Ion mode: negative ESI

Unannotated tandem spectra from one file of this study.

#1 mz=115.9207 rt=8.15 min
  99.9258:19
  115.9208:100

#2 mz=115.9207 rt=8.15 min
  99.9259:19
  115.9209:100

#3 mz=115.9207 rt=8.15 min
  99.9258:19
  115.9206:100

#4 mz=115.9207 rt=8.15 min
  99.9258:18
  115.9207:100

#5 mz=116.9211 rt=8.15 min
  99.9258:100
  100.9259:7

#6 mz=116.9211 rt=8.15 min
  99.9259:100
  100.9260:7

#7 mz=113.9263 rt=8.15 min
  97.9313:20
  113.9263:100

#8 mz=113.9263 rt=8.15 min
  97.9314:20
  113.9264:100

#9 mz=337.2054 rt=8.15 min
  96.9601:8
  337.2057:100

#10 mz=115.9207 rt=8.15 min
  99.9259:19
  115.9208:100

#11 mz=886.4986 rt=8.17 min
  886.4987:100

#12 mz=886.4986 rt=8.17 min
  116.9286:100
  886.4965:3

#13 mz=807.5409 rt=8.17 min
  113.0244:1
  179.0557:1
  322.2751:1
  323.2776:1
  589.5041:2
  607.5157:1
  659.3718:1
  697.3491:1
  733.3265:1
  735.3250:1
  769.3031:2
  769.5673:32
  771.3123:3
  771.5721:6
  807.5431:100

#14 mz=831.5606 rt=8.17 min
  61.9880:100
  831.5594:16

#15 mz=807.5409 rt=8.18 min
  113.0247:1
  179.0559:1
  322.2752:1
  323.2795:1
  589.5035:1
  659.3719:1
  661.3761:1
  695.3451:1
  697.3478:2
  733.3258:2
  735.3272:1
  769.3003:3
  769.5671:32
  771.3081:4
  771.5715:6
  807.5429:100

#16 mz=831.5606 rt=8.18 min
  116.9286:1
  118.8997:1
  768.3181:1
  768.5610:1
  769.3137:2
  785.5620:1
  831.5607:100

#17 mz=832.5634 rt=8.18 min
  279.2328:3
  295.2278:2
  733.3354:3
  769.3137:9
  782.5353:7
  786.5734:3
  832.5656:100

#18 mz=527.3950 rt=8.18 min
  527.3948:100

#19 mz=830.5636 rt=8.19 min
  830.5634:100

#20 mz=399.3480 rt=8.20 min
  72.9930:7
  399.3481:100

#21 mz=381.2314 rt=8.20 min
  381.2315:100

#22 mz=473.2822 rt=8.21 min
  473.2822:100

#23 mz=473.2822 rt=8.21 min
  205.1598:1
  457.2478:1
  473.2829:100

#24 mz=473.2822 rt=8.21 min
  205.1592:1
  473.2826:100

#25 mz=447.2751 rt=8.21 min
  447.2752:100

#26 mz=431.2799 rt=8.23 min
  431.2799:100

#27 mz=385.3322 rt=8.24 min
  385.3322:100

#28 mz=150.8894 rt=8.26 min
  150.8894:100

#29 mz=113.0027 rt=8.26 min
  68.9955:100
  95.9523:3
  113.0028:12

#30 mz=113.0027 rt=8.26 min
  68.9955:100
  69.0126:28
  113.0027:40
